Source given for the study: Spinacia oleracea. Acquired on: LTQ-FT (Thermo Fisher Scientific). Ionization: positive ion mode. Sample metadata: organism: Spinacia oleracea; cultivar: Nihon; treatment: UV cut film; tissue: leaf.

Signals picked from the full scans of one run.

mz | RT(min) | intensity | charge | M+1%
541.282 | 28.27 | 1.9e4 | - | -
1307.594 | 28.27 | 1.8e4 | 1 | 70
691.074 | 28.27 | 1.7e4 | - | -
308.001 | 28.27 | 1.2e4 | - | -
789.793 | 28.30 | 1.5e4 | - | -
460.720 | 28.33 | 1.0e4 | - | -
691.062 | 28.36 | 2.0e4 | - | -
1382.097 | 28.36 | 1.0e4 | - | -
1105.692 | 28.36 | 9.8e3 | - | -
309.998 | 28.36 | 9.7e3 | - | -
552.848 | 28.39 | 1.5e4 | - | -
502.604 | 28.42 | 1.0e4 | - | -
810.953 | 28.42 | 8.5e3 | - | -
1009.191 | 28.45 | 2.0e4 | - | -
1113.374 | 28.45 | 1.2e4 | 1 | 52
252.549 | 28.45 | 9.4e3 | - | -
505.088 | 28.47 | 1.5e4 | - | -
267.554 | 28.50 | 1.6e4 | - | -
552.877 | 28.50 | 1.6e4 | - | -
374.160 | 28.50 | 1.4e4 | - | -
810.623 | 28.50 | 1.2e4 | 2 | 61
178.372 | 28.50 | 9.1e3 | - | -
691.089 | 28.52 | 2.4e4 | - | -
614.301 | 28.52 | 2.2e4 | - | -
552.867 | 28.52 | 1.9e4 | - | -
789.809 | 28.52 | 1.9e4 | - | -
460.725 | 28.52 | 1.4e4 | - | -
394.911 | 28.52 | 1.3e4 | - | -
502.609 | 28.52 | 1.3e4 | - | -
368.583 | 28.52 | 9.2e3 | - | -
267.558 | 28.55 | 1.6e4 | - | -
178.372 | 28.58 | 2.8e4 | - | -
614.289 | 28.58 | 1.9e4 | - | -
534.603 | 28.58 | 8.9e3 | - | -
359.077 | 28.58 | 8.6e3 | - | -
921.417 | 28.61 | 1.2e4 | - | -
1077.466 | 28.61 | 9.7e3 | 2 | 120
425.281 | 28.61 | 9.1e3 | - | -
1382.076 | 28.64 | 1.2e4 | - | -
381.036 | 28.64 | 9.9e3 | - | -
614.277 | 28.66 | 1.8e4 | - | -
612.210 | 28.66 | 1.1e4 | - | -
846.806 | 28.66 | 1.0e4 | - | -
460.711 | 28.66 | 1.0e4 | - | -
236.184 | 28.69 | 2.0e4 | - | -
614.255 | 28.69 | 9.9e3 | - | -
691.037 | 28.69 | 9.2e3 | - | -
350.117 | 28.72 | 2.5e4 | - | -
691.054 | 28.72 | 1.9e4 | - | -
789.772 | 28.72 | 1.4e4 | - | -
502.590 | 28.72 | 1.2e4 | - | -
541.615 | 28.72 | 9.9e3 | - | -
460.702 | 28.72 | 8.3e3 | - | -
614.268 | 28.74 | 1.8e4 | - | -
921.396 | 28.74 | 1.1e4 | - | -
809.397 | 28.77 | 1.4e4 | - | -
394.897 | 28.77 | 1.1e4 | - | -
971.452 | 28.80 | 1.5e4 | 1 | 65
541.282 | 28.83 | 2.4e4 | - | -
1009.240 | 28.83 | 8.3e3 | - | -
1204.631 | 28.89 | 1.2e4 | - | -
1201.693 | 28.89 | 1.0e4 | 3 | 112
964.104 | 28.89 | 8.7e3 | - | -
344.150 | 28.92 | 3.2e4 | 1 | 18
350.117 | 28.92 | 2.7e4 | - | -
614.281 | 28.98 | 1.8e4 | - | -
394.908 | 28.98 | 1.2e4 | - | -
460.730 | 28.98 | 1.1e4 | - | -
359.740 | 28.98 | 1.1e4 | - | -
1211.938 | 28.98 | 9.9e3 | - | -
789.819 | 28.98 | 8.3e3 | - | -
691.085 | 29.01 | 2.3e4 | - | -
614.302 | 29.01 | 2.1e4 | - | -
552.873 | 29.01 | 1.8e4 | - | -
1409.627 | 29.01 | 1.8e4 | 1 | 81
1211.437 | 29.01 | 1.7e4 | - | -
1382.124 | 29.01 | 1.4e4 | - | -
1211.184 | 29.01 | 1.3e4 | 2 | 122
921.435 | 29.01 | 1.3e4 | - | -
308.001 | 29.01 | 1.3e4 | - | -
425.290 | 29.01 | 1.3e4 | - | -
502.613 | 29.01 | 1.2e4 | - | -
600.281 | 29.01 | 1.1e4 | - | -
403.978 | 29.01 | 1.0e4 | - | -
404.062 | 29.01 | 9.4e3 | - | -
269.801 | 29.01 | 9.3e3 | - | -
692.537 | 29.04 | 2.3e4 | - | -
692.967 | 29.04 | 1.5e4 | - | -
810.457 | 29.04 | 1.2e4 | 3 | 107
969.307 | 29.04 | 8.0e3 | - | -
692.824 | 29.07 | 2.5e4 | - | -
789.806 | 29.07 | 1.9e4 | - | -
692.680 | 29.07 | 1.9e4 | - | -
810.626 | 29.07 | 1.7e4 | 2 | 53
693.109 | 29.07 | 1.6e4 | - | -
815.957 | 29.07 | 1.6e4 | - | -
1105.714 | 29.07 | 1.5e4 | - | -
815.787 | 29.07 | 1.4e4 | 3 | 116
460.725 | 29.07 | 1.0e4 | - | -
693.252 | 29.07 | 9.5e3 | - | -
